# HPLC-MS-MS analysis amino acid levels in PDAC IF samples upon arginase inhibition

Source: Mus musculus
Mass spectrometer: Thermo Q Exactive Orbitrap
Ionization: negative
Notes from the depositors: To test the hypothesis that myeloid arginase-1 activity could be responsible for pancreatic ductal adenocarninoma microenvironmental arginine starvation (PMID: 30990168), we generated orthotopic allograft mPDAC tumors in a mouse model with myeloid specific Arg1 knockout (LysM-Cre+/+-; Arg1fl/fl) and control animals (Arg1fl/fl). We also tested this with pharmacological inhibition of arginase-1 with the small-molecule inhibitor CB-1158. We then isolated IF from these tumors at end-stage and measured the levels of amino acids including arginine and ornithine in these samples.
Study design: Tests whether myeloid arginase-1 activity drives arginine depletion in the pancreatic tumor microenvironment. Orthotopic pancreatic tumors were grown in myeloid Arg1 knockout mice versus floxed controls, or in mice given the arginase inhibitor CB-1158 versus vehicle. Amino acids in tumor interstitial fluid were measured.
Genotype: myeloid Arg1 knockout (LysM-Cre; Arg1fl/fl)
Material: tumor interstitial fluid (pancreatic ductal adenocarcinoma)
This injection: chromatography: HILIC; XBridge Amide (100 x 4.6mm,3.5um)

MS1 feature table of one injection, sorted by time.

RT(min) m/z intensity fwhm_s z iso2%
6.41 396.983 3.7e4 35 - -
6.41 253.145 3.1e4 9 - -
6.41 180.042 2.9e4 62 - -
6.41 242.007 2.6e4 14 - -
6.41 106.041 2.2e4 9 - -
6.43 87.009 5.3e5 29 - -
6.43 83.025 5.2e5 10 - -
6.43 126.905 2.6e5 23 - -
6.43 314.980 1.5e5 39 - -
6.43 254.968 7.8e4 37 - -
6.43 220.996 6.7e4 55 - -
6.43 383.003 5.4e4 10 - -
6.43 269.175 5.1e4 11 - -
6.43 132.954 4.9e4 30 - -
6.43 287.002 4.7e4 10 - -
6.43 374.993 4.4e4 14 - -
6.43 257.042 3.8e4 16 - -
6.43 231.077 3.2e4 7 - -
6.43 236.971 3.0e4 58 - -
6.43 162.077 1.8e4 10 - -
6.45 141.012 7.8e4 10 - -
6.45 407.281 6.5e4 13 - -
6.45 412.957 3.8e4 30 - -
6.45 231.992 2.8e4 6 - -
6.45 184.098 2.7e4 7 - -
6.45 121.066 2.6e4 6 - -
6.48 89.022 1.3e5 13 - -
6.48 377.114 5.8e4 10 - -
6.48 146.986 4.6e4 17 - -
6.48 173.034 2.5e4 17 - -
6.48 119.031 2.5e4 17 - -
6.50 183.007 1.7e5 17 - -
6.50 225.028 1.0e5 10 - -
6.50 250.982 9.3e4 17 - -
6.50 234.976 7.7e4 56 - -
6.50 309.171 6.2e4 9 - -
6.50 346.115 4.9e4 6 - -
6.50 227.025 3.8e4 10 - -
6.50 352.945 3.8e4 35 - -
6.50 160.044 3.3e4 7 - -
6.50 103.004 3.1e4 20 - -
6.50 277.020 3.1e4 6 - -
6.50 241.012 2.9e4 11 - -
6.50 218.999 2.1e4 10 - -
6.50 123.061 1.9e4 7 - -
6.50 128.053 1.8e4 11 - -
6.53 172.098 4.7e5 10 - -
6.53 208.002 3.5e5 13 - -
6.53 149.028 1.5e5 9 - -
6.53 209.999 1.2e5 10 - -
6.53 467.302 1.2e5 7 1 -
6.53 210.932 1.2e5 19 - -
6.53 305.088 1.1e5 7 - -
6.53 154.045 1.0e5 9 - -
6.53 261.134 8.3e4 7 - -
6.53 112.040 7.4e4 435 - -
6.53 255.090 4.1e4 7 - -
6.53 171.874 4.1e4 33 - -
6.53 252.978 4.0e4 16 - -
6.53 105.979 2.9e4 7 - -
6.53 188.020 2.7e4 14 - -
6.53 149.969 2.5e4 14 - -
6.53 213.017 1.9e4 10 - -
6.55 72.993 4.1e5 19 - -
6.55 174.023 3.0e5 16 - -
6.55 173.005 2.8e5 17 - -
6.55 208.935 2.8e5 19 - -
6.55 352.068 2.5e5 9 1 -
6.55 172.958 2.5e5 10 - -
6.55 137.036 2.2e5 9 - -
6.55 125.900 1.5e5 14 - -
6.55 71.050 1.5e5 9 - -
6.55 122.976 1.3e5 13 - -
6.55 134.061 1.2e5 7 - -
6.55 130.033 1.0e5 10 - -
6.55 175.001 9.4e4 23 - -
6.55 144.030 7.9e4 23 - -
6.55 232.925 7.0e4 9 - -
6.55 86.999 6.7e4 7 - -
6.55 159.066 6.5e4 10 - -
6.55 232.979 5.2e4 10 - -
6.55 190.018 4.6e4 7 - -
6.55 126.020 4.1e4 17 - -
6.55 115.059 3.7e4 50 - -
6.55 209.303 3.3e4 19 - -
6.55 99.045 3.3e4 10 - -
6.55 161.009 3.2e4 9 - -
6.55 156.005 3.2e4 56 - -
6.55 209.934 2.8e4 21 - -
6.55 141.056 2.6e4 19 - -
6.57 203.093 2.4e5 9 - -
6.57 144.967 2.0e5 7 - -
6.57 184.986 1.7e5 12 - -
6.57 225.044 1.1e5 9 - -
6.57 160.941 1.1e5 9 - -
6.57 260.041 1.1e5 7 - -
6.57 161.082 8.3e4 10 - -
6.57 257.176 7.8e4 12 - -
6.57 293.054 7.5e4 6 - -
6.57 370.078 6.2e4 7 - -
6.57 146.964 5.9e4 9 - -
6.57 299.041 5.8e4 7 - -
6.57 286.912 5.7e4 21 - -
6.57 182.023 5.0e4 10 - -
6.57 336.971 4.0e4 35 - -
6.57 212.981 3.9e4 7 - -
6.57 200.039 3.6e4 6 - -
6.57 154.947 3.4e4 19 - -
6.57 81.035 3.3e4 6 - -
6.57 133.037 3.0e4 6 - -
6.57 186.983 2.7e4 13 - -
6.57 77.029 2.7e4 42 - -
6.60 90.019 3.2e5 9 - -
6.60 169.012 2.0e5 10 - -
6.60 309.083 1.7e5 17 1 -
6.60 197.007 1.4e5 7 - -
6.60 167.878 1.2e5 35 - -
6.60 169.878 1.1e5 37 - -
6.60 143.071 9.4e4 53 - -
6.60 188.093 7.9e4 9 - -
6.60 264.035 7.4e4 10 - -
6.60 244.998 7.3e4 10 - -
6.60 84.009 7.1e4 27 - -
6.60 142.992 6.2e4 17 - -
6.60 196.995 5.7e4 19 - -
6.60 235.974 5.6e4 53 - -
6.60 209.005 3.8e4 19 - -
6.60 96.009 2.8e4 19 - -
6.60 167.035 2.8e4 7 - -
6.60 127.051 2.5e4 184 - -
6.60 65.258 2.5e4 6 - -
6.60 146.046 2.5e4 17 - -
6.60 112.017 2.4e4 12 - -
6.60 208.953 2.1e4 19 - -
6.60 418.974 2.0e4 10 - -
6.62 137.105 3.4e5 69 - -
6.62 133.050 2.8e5 9 - -
6.62 208.976 1.7e5 39 - -
6.62 208.994 1.3e5 27 - -
6.62 192.023 1.1e5 28 - -
6.62 142.993 1.0e5 22 - -
6.62 143.003 8.3e4 20 - -
6.62 208.999 7.3e4 32 - -
6.62 156.030 6.9e4 32 - -
6.62 229.002 6.4e4 9 - -
6.62 209.067 5.6e4 39 - -
6.62 143.006 5.2e4 7 - -
6.62 209.020 5.1e4 12 - -
6.62 173.015 4.9e4 19 - -
6.62 89.034 4.8e4 17 - -
6.62 199.012 4.3e4 20 - -
6.62 209.002 3.1e4 23 - -
6.62 143.018 3.1e4 17 - -
6.62 173.070 2.9e4 16 - -
6.62 232.046 2.4e4 13 - -
6.62 141.031 2.4e4 17 - -
6.65 124.988 3.7e5 19 - -
6.65 190.054 3.4e5 9 - -
6.65 172.025 1.2e5 22 - -
6.65 145.087 1.2e5 12 - -
6.65 177.023 7.0e4 7 - -
6.65 89.021 6.4e4 10 - -
6.65 154.015 5.1e4 29 - -
6.65 282.045 4.1e4 6 - -
6.65 129.024 3.5e4 10 - -
6.65 91.051 3.2e4 115 - -
6.65 272.944 2.6e4 10 - -
6.67 123.902 4.7e5 37 - -
6.67 200.020 3.0e5 17 - -
6.67 83.014 2.6e5 16 - -
6.67 281.051 2.5e5 20 - -
6.67 226.987 1.6e5 15 - -
6.67 87.045 9.9e4 16 - -
6.67 118.030 9.9e4 153 - -
6.67 137.025 9.2e4 35 - -
6.67 348.029 8.3e4 15 - -
6.67 127.897 6.9e4 30 - -
6.67 226.904 6.7e4 13 - -
6.67 364.070 6.4e4 7 - -
6.67 382.082 6.2e4 6 - -
6.67 227.090 5.8e4 27 - -
6.67 280.067 5.8e4 20 - -
6.67 288.036 5.7e4 10 - -
6.67 237.994 5.5e4 15 - -
6.67 118.015 5.2e4 20 - -
6.67 210.972 4.9e4 32 - -
6.67 210.974 4.7e4 12 - -
6.67 355.067 4.5e4 7 - -
6.67 158.119 4.4e4 7 - -
6.67 112.004 3.7e4 29 - -
6.67 255.160 3.7e4 13 - -
6.67 218.031 3.6e4 12 - -
6.67 368.964 3.3e4 6 - -
6.67 264.044 3.1e4 20 - -
6.67 146.018 2.7e4 10 - -
6.67 75.022 2.6e4 48 - -
6.67 292.031 2.5e4 14 - -
6.67 218.999 2.1e4 19 - -
6.67 60.004 1.8e4 19 - -
6.70 365.037 2.9e5 12 1 -
